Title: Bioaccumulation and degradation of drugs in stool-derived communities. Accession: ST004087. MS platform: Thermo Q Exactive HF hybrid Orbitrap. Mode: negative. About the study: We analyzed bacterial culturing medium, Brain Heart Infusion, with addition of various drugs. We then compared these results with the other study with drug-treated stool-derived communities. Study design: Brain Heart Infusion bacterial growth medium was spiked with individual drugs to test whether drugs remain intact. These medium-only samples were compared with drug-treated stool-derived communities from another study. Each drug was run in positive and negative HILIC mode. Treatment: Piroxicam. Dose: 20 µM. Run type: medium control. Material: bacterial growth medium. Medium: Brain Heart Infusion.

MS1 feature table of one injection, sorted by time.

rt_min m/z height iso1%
0.42 191.013 8.0e5 -
0.42 241.010 7.9e5 -
0.42 291.200 7.8e5 -
0.42 299.161 7.6e5 -
0.42 459.280 7.0e5 -
0.42 159.007 6.9e5 -
0.42 214.108 6.2e5 -
0.42 228.160 6.0e5 -
0.42 153.019 5.8e5 -
0.42 255.026 5.5e5 -
0.42 205.029 5.2e5 -
0.42 128.996 4.8e5 -
0.42 109.029 4.8e5 -
0.42 92.995 4.6e5 -
0.42 329.234 4.4e5 -
0.42 305.216 4.1e5 -
0.42 214.145 4.0e5 -
0.42 179.034 4.0e5 -
0.42 132.029 3.5e5 -
0.42 226.995 3.4e5 -
0.42 262.145 3.2e5 -
0.42 299.016 2.9e5 -
0.42 237.035 2.9e5 -
0.42 204.993 2.7e5 -
0.42 239.015 2.6e5 -
0.42 333.018 2.5e5 -
0.42 311.169 2.5e5 -
0.42 331.022 2.5e5 -
0.42 251.015 2.5e5 -
0.42 301.012 2.5e5 -
0.42 317.006 2.4e5 -
0.42 173.093 2.4e5 -
0.42 303.028 2.3e5 -
0.42 171.007 2.2e5 -
0.42 281.026 2.2e5 -
0.42 219.008 2.1e5 -
0.42 157.871 2.0e5 -
0.42 192.066 1.9e5 -
0.42 369.019 1.9e5 -
0.42 349.012 1.8e5 -
0.42 283.021 1.8e5 -
0.42 363.029 1.7e5 -
0.42 257.006 1.6e5 -
0.42 217.012 1.6e5 -
0.42 347.034 1.4e5 -
0.42 297.037 1.3e5 -
0.42 152.996 1.3e5 -
0.42 173.003 1.3e5 -
0.43 229.098 1.5e6 -
0.43 144.991 1.3e6 -
0.43 186.040 1.0e6 -
0.43 174.055 9.2e5 -
0.43 79.956 8.7e5 -
0.43 153.022 8.7e5 -
0.43 217.017 8.2e5 -
0.43 226.018 7.2e5 -
0.43 172.991 6.7e5 -
0.43 201.022 6.6e5 -
0.43 224.935 6.5e5 -
0.43 428.186 6.4e5 39
0.43 249.985 6.4e5 -
0.43 235.926 5.1e5 -
0.43 102.948 5.0e5 -
0.43 190.897 4.8e5 -
0.43 299.919 4.8e5 -
0.43 230.013 4.3e5 -
0.43 354.240 4.1e5 -
0.43 266.964 4.0e5 -
0.43 165.019 3.9e5 -
0.43 249.153 3.1e5 -
0.43 188.002 3.1e5 -
0.43 212.002 2.8e5 -
0.43 252.948 2.7e5 -
0.43 293.049 2.7e5 -
0.43 257.957 2.7e5 -
0.43 188.071 2.5e5 -
0.43 309.044 2.4e5 -
0.43 313.031 2.0e5 -
0.43 267.010 1.9e5 -
0.43 259.192 1.8e5 -
0.43 299.198 1.6e5 -
0.43 214.050 1.4e5 -
0.43 395.034 1.3e5 -
0.44 183.848 9.2e5 -
0.44 185.845 7.0e5 -
0.44 167.046 2.6e5 -
0.44 159.011 1.8e5 -
0.44 165.066 1.7e5 -
0.44 144.943 1.7e5 -
0.44 247.120 1.5e5 -
0.44 80.964 1.3e5 -
0.44 181.098 1.5e6 9
0.44 175.061 8.2e5 -
0.44 128.948 7.7e5 -
0.44 213.070 7.3e5 -
0.44 387.115 4.4e5 -
0.44 173.926 3.5e5 -
0.44 258.916 2.6e5 -
0.44 455.929 2.0e5 -
0.44 139.006 1.9e5 -
0.44 119.975 1.7e5 -
0.44 437.291 1.5e5 -
0.44 292.107 1.4e5 -
0.45 160.841 1.6e6 -
0.45 187.861 8.7e5 -
0.45 100.933 8.6e5 -
0.45 130.943 6.1e5 -
0.45 242.013 5.9e5 -
0.45 189.858 5.1e5 -
0.45 129.019 3.8e5 -
0.45 104.034 3.7e5 -
0.45 257.819 3.6e5 -
0.45 255.822 3.5e5 -
0.45 256.130 2.3e5 -
0.45 248.922 2.2e5 -
0.45 170.870 2.0e5 -
0.45 197.808 1.7e5 -
0.45 136.909 1.6e5 -
0.45 277.062 1.4e5 -
0.45 259.816 1.4e5 -
0.45 195.811 1.3e5 -
0.46 94.994 1.2e6 -
0.46 164.836 5.2e5 -
0.46 146.965 3.5e5 -
0.46 180.899 3.0e5 -
0.46 167.931 2.8e5 -
0.46 151.051 2.7e5 -
0.46 225.061 2.3e5 -
0.46 99.925 1.6e5 -
0.46 193.090 1.5e6 9
0.46 231.089 1.3e6 12
0.46 214.087 1.1e6 -
0.46 116.928 9.7e5 -
0.46 222.113 4.7e5 -
0.46 215.033 3.8e5 -
0.46 140.985 3.0e5 -
0.46 115.003 3.0e5 -
0.46 198.150 2.9e5 -
0.46 256.192 2.4e5 -
0.46 128.959 2.2e5 -
0.46 240.911 2.1e5 -
0.46 102.956 2.0e5 -
0.46 204.028 1.9e5 -
0.46 119.946 1.9e5 -
0.46 221.903 1.7e5 -
0.46 377.086 1.7e5 -
0.46 217.030 1.6e5 -
0.46 129.975 1.4e5 -
0.46 99.044 1.3e5 -
0.46 359.088 1.3e5 -
0.47 208.098 1.1e6 12
0.47 184.134 7.3e5 -
0.47 189.040 5.9e5 -
0.47 198.059 2.5e5 -
0.47 152.071 2.4e5 -
0.48 173.081 1.0e6 -
0.48 313.177 9.5e5 18
0.48 172.080 8.5e5 -
0.48 276.124 7.2e5 17
0.48 170.118 3.1e5 -
0.48 194.045 2.0e5 -
0.48 216.070 1.8e5 -
0.48 274.109 1.8e5 -
0.49 159.102 1.2e6 -
0.49 138.055 1.1e6 -
0.49 228.160 8.1e5 -
0.49 260.096 6.0e5 -
0.49 112.040 4.2e5 -
0.49 262.109 4.0e5 -
0.49 158.064 3.8e5 -
0.49 194.082 3.5e5 -
0.49 285.071 2.8e5 -
0.49 206.064 2.6e5 -
0.49 325.176 2.3e5 -
0.49 169.050 2.0e5 -
0.49 249.018 1.8e5 -
0.49 132.867 1.7e5 -
0.49 514.277 1.5e5 -
0.49 251.140 1.3e5 -
0.49 116.071 1.4e6 -
0.49 268.080 1.2e6 10
0.49 214.145 1.1e6 -
0.49 226.108 9.6e5 13
0.49 401.193 7.5e5 27
0.49 115.039 6.5e5 -
0.49 128.107 4.7e5 -
0.49 423.175 3.7e5 -
0.49 258.051 3.3e5 -
0.49 182.118 3.3e5 -
0.49 242.082 3.0e5 -
0.49 256.098 2.9e5 -
0.49 380.156 2.6e5 -
0.49 325.966 2.6e5 -
0.49 500.262 2.4e5 -
0.49 186.040 2.2e5 -
0.49 157.086 2.2e5 -
0.49 369.167 2.0e5 -
0.49 201.090 1.8e5 -
0.49 336.068 1.7e5 -
0.49 301.031 1.6e5 -
0.49 306.036 1.5e5 -
0.49 266.140 1.4e5 -
0.49 232.065 1.4e5 -
0.50 239.140 1.3e6 14
0.50 212.093 5.9e5 -
0.50 341.021 5.5e5 -
0.50 283.076 3.9e5 -
0.50 300.018 3.4e5 -
0.50 387.178 2.9e5 -
0.50 248.093 2.6e5 -
0.50 168.102 2.6e5 -
0.50 332.135 2.3e5 -
0.50 353.101 2.0e5 -
0.50 125.060 1.5e5 -
0.50 435.177 1.4e5 -
0.51 98.024 1.6e6 -
0.51 262.145 8.2e5 17
0.51 401.230 8.1e5 -
0.51 190.087 8.1e5 12
0.51 244.098 5.8e5 -
0.51 145.086 4.9e5 -
0.51 130.032 2.9e5 -
0.51 236.106 2.2e5 -
0.51 347.162 2.1e5 -
0.51 435.214 2.0e5 -
0.51 327.006 1.4e5 -
0.51 250.120 1.4e5 -
0.51 114.092 1.4e5 -
0.51 172.061 1.1e6 -
0.51 162.055 9.8e5 12
0.51 156.012 7.5e5 -
0.51 153.022 4.4e5 -
0.51 178.050 3.5e5 -
0.51 138.019 3.1e5 -
0.51 314.122 3.1e5 -
0.51 248.129 3.0e5 -
0.51 387.214 3.0e5 -
0.51 138.027 2.9e5 -
0.51 268.117 2.8e5 -
0.51 239.997 2.4e5 -
0.51 269.060 2.3e5 -
0.51 201.113 1.9e5 -
0.51 331.133 1.6e5 -
0.51 210.113 1.6e5 -
0.51 246.117 1.5e5 -
0.51 179.001 1.4e5 -
0.52 68.995 1.2e6 -
0.52 343.049 1.0e6 -
0.52 285.146 8.4e5 15
0.52 197.045 7.7e5 -
0.52 157.050 5.0e5 -
0.52 370.068 4.4e5 -
0.52 345.046 3.3e5 -
0.52 194.996 3.2e5 -
0.52 143.034 2.8e5 -
0.52 256.119 2.7e5 -
0.52 216.088 2.5e5 -
0.52 269.187 2.4e5 -
0.52 254.103 2.4e5 -
0.52 181.061 2.0e5 -
0.52 237.124 1.8e5 -
0.52 231.160 1.7e5 -
0.52 179.071 1.7e5 -
0.52 139.039 1.4e5 -
0.52 341.136 1.4e5 -
0.53 187.097 1.3e6 -
0.53 354.240 7.4e5 28
0.53 139.003 4.7e5 -
0.53 199.058 4.4e5 -
0.53 391.034 4.2e5 -
0.53 259.192 3.7e5 -
0.53 119.975 2.2e5 -
0.53 253.002 2.1e5 -
0.53 289.156 1.9e5 -
0.53 267.135 1.9e5 -
0.53 464.163 1.9e5 -
0.53 396.214 1.8e5 -
0.53 157.067 1.6e5 -
0.53 302.140 1.6e5 -
0.53 241.119 1.5e5 -
0.53 309.044 1.5e5 -
0.53 333.146 1.4e5 -
0.53 127.039 1.5e6 5
0.53 225.124 7.8e5 13
0.53 110.024 7.0e5 -
0.53 93.034 5.6e5 -
0.53 230.082 4.6e5 -
0.53 152.035 4.3e5 -
0.53 269.114 2.9e5 -
0.53 388.224 2.0e5 39
0.53 213.994 1.8e5 -
0.53 272.114 1.5e5 -
0.54 238.108 1.4e6 18
0.54 255.171 5.6e5 21
0.54 283.130 4.2e5 -
0.54 214.072 4.1e5 -
0.54 177.040 4.1e5 -
0.54 512.148 3.6e5 -
0.54 230.996 3.5e5 -
0.54 253.119 3.2e5 -
0.54 241.156 3.2e5 -
0.54 299.919 2.7e5 -
0.54 297.145 2.6e5 -
0.54 143.090 2.5e5 -
0.54 232.101 2.3e5 -
0.54 292.119 2.3e5 -
0.54 355.092 2.1e5 -
0.54 271.999 2.0e5 -
0.54 196.098 1.9e5 -
0.54 466.160 1.6e5 -
0.54 242.103 1.5e5 -
0.54 369.107 1.4e5 -
0.54 188.986 1.4e5 -
0.54 123.056 1.4e5 -
0.54 184.097 1.4e5 -
0.54 203.129 1.3e5 -
0.54 99.044 1.3e5 -
0.54 341.208 1.3e5 -
0.54 349.013 1.3e5 -
0.55 153.066 1.5e6 -
0.55 271.130 9.5e5 13
0.55 228.124 7.3e5 -
0.55 355.128 5.5e5 -
0.55 224.093 5.5e5 -
0.55 124.040 4.2e5 -
0.55 188.897 3.9e5 -
0.55 358.166 2.9e5 -
0.55 190.894 2.8e5 -
0.55 340.224 2.6e5 -
0.55 329.233 2.5e5 -
0.55 299.197 2.3e5 -
0.55 182.045 2.2e5 -
0.55 164.986 2.2e5 -
0.55 322.177 2.1e5 -
0.55 219.089 1.9e5 -
0.55 202.929 1.8e5 -
0.55 396.251 1.6e5 -
0.55 230.140 1.6e5 -
0.55 223.109 1.5e5 -
0.55 139.006 1.5e5 -
0.55 369.144 1.4e5 -
0.55 290.104 1.3e5 -
0.55 319.166 1.3e5 -
0.55 203.073 1.3e5 -
0.56 271.167 1.0e6 -
0.56 126.019 9.9e5 -
0.56 173.081 7.6e5 -
0.56 214.018 7.1e5 -
0.56 242.013 6.7e5 -
0.56 330.135 6.0e5 -
0.56 309.146 3.9e5 -
0.56 71.013 2.8e5 -
0.56 143.071 2.5e5 -
0.56 451.293 2.4e5 -
0.56 170.028 2.3e5 -
0.56 385.160 1.8e5 -
0.56 329.172 1.7e5 -
0.56 266.016 1.7e5 -
0.56 278.140 1.5e5 -
0.56 271.109 1.4e5 -
0.56 285.182 7.6e5 22
0.56 250.109 6.8e5 11
0.56 182.009 6.0e5 -
0.56 317.172 3.6e5 -
0.56 341.112 2.0e5 -
0.56 258.098 1.9e5 -
0.56 278.104 1.7e5 -
0.56 315.099 1.7e5 -
0.56 94.029 1.6e5 -
0.56 213.038 1.4e5 -
0.57 95.024 8.5e5 -
0.57 167.034 6.9e5 -
0.57 153.030 6.9e5 -
0.57 275.140 4.1e5 -
0.57 273.088 3.0e5 -
0.57 309.125 2.1e5 -
0.57 437.291 1.9e5 -
0.57 249.008 1.7e5 -
0.57 239.104 1.4e5 -
0.57 109.040 1.3e5 -
0.58 216.980 4.5e5 -
0.58 321.147 2.1e5 -
0.58 143.051 2.1e5 -
0.58 199.978 1.8e5 -
0.58 257.984 1.8e5 -
0.58 272.170 1.5e5 -
0.58 245.095 1.5e5 -
0.58 326.209 1.4e5 -
0.58 172.991 1.3e5 -
0.58 205.073 3.9e5 -
0.58 185.042 3.7e5 -
0.58 208.061 1.6e5 -
0.58 179.046 1.6e5 -
0.58 227.092 1.4e5 -
0.59 186.023 1.1e6 -
0.59 159.066 4.8e5 -
0.59 174.059 3.8e5 -
0.59 279.109 3.7e5 -
0.59 199.072 3.3e5 -
0.59 207.051 2.9e5 -
